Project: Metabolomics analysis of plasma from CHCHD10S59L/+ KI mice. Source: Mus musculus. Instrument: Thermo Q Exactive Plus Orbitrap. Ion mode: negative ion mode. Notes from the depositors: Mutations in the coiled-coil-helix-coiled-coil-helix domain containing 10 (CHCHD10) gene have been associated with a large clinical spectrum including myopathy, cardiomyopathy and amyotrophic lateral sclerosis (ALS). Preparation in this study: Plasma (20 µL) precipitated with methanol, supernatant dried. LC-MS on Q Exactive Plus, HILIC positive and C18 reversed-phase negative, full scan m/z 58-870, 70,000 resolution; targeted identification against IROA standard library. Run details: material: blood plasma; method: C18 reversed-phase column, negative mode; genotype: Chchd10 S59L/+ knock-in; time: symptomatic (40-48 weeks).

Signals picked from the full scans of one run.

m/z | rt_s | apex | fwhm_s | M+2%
118.926 | 267 | 2.5e5 | 5 | -
236.930 | 267 | 1.9e5 | 222 | -
99.925 | 268 | 5.0e5 | 5 | -
227.894 | 268 | 2.2e5 | 151 | -
113.925 | 268 | 1.8e5 | 10 | -
146.960 | 271 | 1.9e5 | 71 | -
118.926 | 272 | 2.4e5 | 2 | -
263.024 | 272 | 2.4e5 | 9 | -
467.092 | 273 | 2.8e5 | 5 | -
283.069 | 273 | 3.1e5 | 4 | -
118.926 | 274 | 2.6e5 | 2 | -
118.926 | 277 | 2.4e5 | 3 | -
118.926 | 279 | 2.6e5 | 2 | -
90.932 | 279 | 2.2e5 | 111 | -
225.897 | 281 | 6.7e5 | 155 | -
215.868 | 281 | 8.3e5 | 111 | -
61.987 | 281 | 2.8e5 | 20 | -
118.926 | 281 | 2.7e5 | 2 | -
229.874 | 281 | 1.5e5 | 112 | -
187.873 | 281 | 1.5e5 | 111 | -
113.925 | 282 | 2.1e5 | 11 | -
118.926 | 282 | 2.8e5 | 5 | -
119.034 | 284 | 3.7e5 | 76 | -
117.055 | 284 | 3.2e5 | 2 | -
61.987 | 286 | 2.4e5 | 1 | -
118.926 | 287 | 2.6e5 | 6 | -
61.987 | 287 | 2.6e5 | 1 | -
87.044 | 288 | 1.6e5 | 9 | -
61.987 | 289 | 2.5e5 | 2 | -
159.065 | 290 | 1.9e5 | 6 | -
97.065 | 290 | 1.4e5 | 4 | -
61.987 | 292 | 2.7e5 | 6 | -
117.055 | 293 | 6.1e5 | 5 | -
118.926 | 293 | 2.4e5 | 1 | -
261.979 | 293 | 1.9e5 | 5 | -
118.926 | 294 | 2.6e5 | 1 | -
235.082 | 295 | 3.2e5 | 4 | -
118.926 | 295 | 2.6e5 | 2 | -
113.925 | 295 | 2.3e5 | 14 | -
128.034 | 297 | 4.5e5 | 76 | -
61.987 | 297 | 2.7e5 | 5 | -
118.926 | 297 | 2.7e5 | 2 | -
119.034 | 298 | 3.7e5 | 12 | -
113.925 | 298 | 2.3e5 | 5 | -
134.864 | 299 | 1.7e5 | 51 | -
326.125 | 301 | 1.9e5 | 5 | -
117.918 | 301 | 1.4e5 | 18 | -
61.987 | 302 | 2.8e5 | 3 | -
217.865 | 304 | 5.3e5 | 111 | -
161.081 | 304 | 2.7e5 | 4 | -
118.926 | 304 | 2.9e5 | 3 | -
219.845 | 305 | 1.7e5 | 111 | -
118.926 | 306 | 2.6e5 | 1 | -
125.872 | 306 | 1.8e5 | 155 | -
187.941 | 307 | 1.6e5 | 359 | -
113.925 | 309 | 2.6e5 | 7 | -
132.867 | 309 | 2.6e5 | 70 | -
103.039 | 309 | 2.1e5 | 148 | -
277.060 | 309 | 5.2e5 | 3 | 33
365.948 | 309 | 3.9e5 | 3 | 57
386.006 | 309 | 2.8e5 | 3 | -
401.925 | 309 | 2.3e5 | 3 | 94
375.977 | 309 | 1.9e5 | 3 | 34
277.120 | 309 | 1.4e5 | 4 | -
118.926 | 310 | 3.1e5 | 6 | -
61.987 | 311 | 2.9e5 | 10 | -
90.026 | 312 | 1.9e5 | 176 | -
158.081 | 314 | 3.7e5 | 4 | -
136.871 | 314 | 2.3e5 | 47 | -
134.874 | 314 | 1.9e5 | 41 | -
113.925 | 315 | 3.5e5 | 33 | -
171.946 | 316 | 1.4e5 | 5 | -
119.034 | 316 | 4.1e5 | 19 | -
61.987 | 316 | 3.5e5 | 3 | -
118.926 | 316 | 2.8e5 | 3 | -
142.065 | 316 | 2.0e5 | 4 | -
187.061 | 316 | 2.0e5 | 4 | -
263.039 | 316 | 1.7e5 | 4 | -
461.999 | 316 | 1.4e5 | 5 | -
552.096 | 317 | 6.1e5 | 3 | 7
261.042 | 317 | 5.1e5 | 4 | -
136.891 | 317 | 3.5e5 | 19 | -
445.129 | 317 | 3.4e5 | 2 | -
117.018 | 317 | 3.4e5 | 37 | -
506.090 | 317 | 2.9e5 | 3 | -
491.126 | 317 | 1.9e5 | 2 | -
259.018 | 317 | 1.8e5 | 2 | -
390.017 | 317 | 1.7e5 | 4 | 30
303.008 | 317 | 1.7e5 | 2 | -
277.015 | 317 | 1.5e5 | 4 | -
116.049 | 317 | 8.3e5 | 3 | -
394.011 | 317 | 7.1e5 | 4 | -
99.925 | 317 | 6.8e5 | 51 | -
333.041 | 317 | 6.2e5 | 4 | -
131.034 | 317 | 5.2e5 | 89 | -
338.947 | 317 | 4.0e5 | 4 | 66
357.021 | 317 | 2.7e5 | 4 | -
710.181 | 317 | 2.5e5 | 2 | 12
339.058 | 317 | 2.4e5 | 4 | -
204.080 | 317 | 1.7e5 | 3 | -
351.014 | 317 | 2.3e5 | 5 | -
117.918 | 317 | 2.0e5 | 12 | -
287.044 | 317 | 5.2e5 | 4 | -
336.950 | 317 | 3.5e5 | 4 | -
349.010 | 317 | 2.2e5 | 4 | -
337.977 | 317 | 1.7e5 | 5 | -
352.065 | 318 | 3.3e5 | 3 | -
118.926 | 318 | 3.1e5 | 1 | -
218.997 | 318 | 1.4e5 | 9 | -
653.157 | 319 | 2.0e5 | 3 | -
206.046 | 320 | 3.0e5 | 4 | -
194.045 | 320 | 2.1e5 | 4 | -
119.034 | 321 | 3.3e5 | 1 | -
118.926 | 322 | 2.8e5 | 5 | -
172.829 | 322 | 8.6e5 | 97 | -
119.034 | 322 | 3.7e5 | 4 | -
197.808 | 322 | 2.3e5 | 21 | -
195.810 | 322 | 1.9e5 | 20 | -
174.828 | 324 | 3.5e5 | 99 | -
162.838 | 324 | 1.9e5 | 90 | -
118.926 | 324 | 2.7e5 | 2 | -
257.820 | 324 | 1.4e5 | 44 | -
118.058 | 324 | 2.4e5 | 2 | -
229.874 | 324 | 1.4e5 | 160 | -
117.918 | 324 | 1.6e5 | 3 | -
118.926 | 325 | 2.7e5 | 2 | -
261.979 | 326 | 2.9e5 | 11 | -
185.042 | 326 | 2.6e5 | 8 | -
257.914 | 328 | 1.4e5 | 168 | -
132.867 | 328 | 2.8e5 | 10 | -
119.034 | 328 | 3.7e5 | 5 | -
146.053 | 328 | 2.3e5 | 29 | -
118.926 | 329 | 2.6e5 | 2 | -
229.119 | 330 | 2.2e5 | 4 | -
118.926 | 331 | 2.6e5 | 2 | -
119.034 | 332 | 3.8e5 | 12 | -
61.987 | 332 | 2.9e5 | 3 | -
209.834 | 332 | 2.5e5 | 42 | -
163.846 | 332 | 1.4e5 | 20 | -
205.839 | 333 | 7.3e5 | 41 | -
227.894 | 333 | 2.0e5 | 153 | -
146.960 | 334 | 2.8e5 | 78 | -
117.918 | 335 | 1.8e5 | 12 | -
161.849 | 335 | 1.6e5 | 43 | -
118.926 | 335 | 2.7e5 | 5 | -
132.867 | 336 | 2.8e5 | 7 | -
61.987 | 336 | 2.6e5 | 2 | -
61.987 | 337 | 2.9e5 | 15 | -
118.926 | 338 | 2.8e5 | 3 | -
286.091 | 339 | 7.9e5 | 3 | -
317.021 | 339 | 2.2e5 | 3 | -
117.918 | 339 | 2.0e5 | 4 | -
146.081 | 339 | 1.5e5 | 4 | -
184.061 | 339 | 1.5e5 | 4 | -
318.029 | 340 | 3.3e5 | 3 | 9
306.992 | 340 | 2.1e5 | 4 | -
271.015 | 340 | 3.8e5 | 4 | -
151.039 | 340 | 2.5e5 | 4 | -
96.968 | 341 | 3.9e5 | 53 | -
117.018 | 342 | 2.2e5 | 26 | -
118.926 | 342 | 2.8e5 | 2 | -
176.038 | 343 | 4.0e5 | 5 | -
101.060 | 343 | 5.3e5 | 52 | -
289.974 | 344 | 3.3e5 | 52 | -
83.049 | 344 | 1.6e5 | 50 | -
379.065 | 345 | 3.5e5 | 3 | -
176.826 | 345 | 1.5e5 | 91 | -
285.100 | 346 | 1.5e5 | 4 | -
131.070 | 346 | 1.7e5 | 4 | -
118.926 | 347 | 3.0e5 | 4 | -
143.034 | 349 | 2.3e5 | 17 | -
144.066 | 349 | 5.6e5 | 5 | -
118.926 | 349 | 2.8e5 | 2 | -
365.136 | 349 | 2.4e5 | 4 | -
118.926 | 350 | 2.8e5 | 1 | -
401.110 | 350 | 5.3e5 | 3 | -
119.034 | 351 | 3.7e5 | 10 | -
118.926 | 351 | 2.7e5 | 1 | -
189.076 | 352 | 2.9e5 | 3 | -
117.918 | 352 | 1.9e5 | 12 | -
203.002 | 352 | 1.6e5 | 5 | -
183.027 | 353 | 2.6e5 | 11 | -
159.859 | 353 | 2.5e5 | 143 | -
160.841 | 353 | 2.0e5 | 94 | -
219.845 | 353 | 1.7e5 | 117 | -
302.136 | 354 | 1.5e5 | 4 | -
113.925 | 354 | 3.5e5 | 14 | -
122.893 | 355 | 4.3e5 | 55 | -
116.042 | 355 | 2.7e5 | 10 | -
285.909 | 355 | 2.2e5 | 166 | -
305.969 | 355 | 1.5e5 | 13 | -
125.023 | 355 | 1.9e5 | 6 | -
118.926 | 356 | 2.7e5 | 2 | -
207.087 | 356 | 2.5e5 | 4 | -
119.034 | 357 | 3.7e5 | 11 | -
137.023 | 358 | 2.7e5 | 5 | -
113.023 | 358 | 2.1e5 | 37 | -
118.926 | 358 | 2.7e5 | 3 | -
164.035 | 358 | 2.1e5 | 8 | -
117.918 | 358 | 1.9e5 | 3 | -
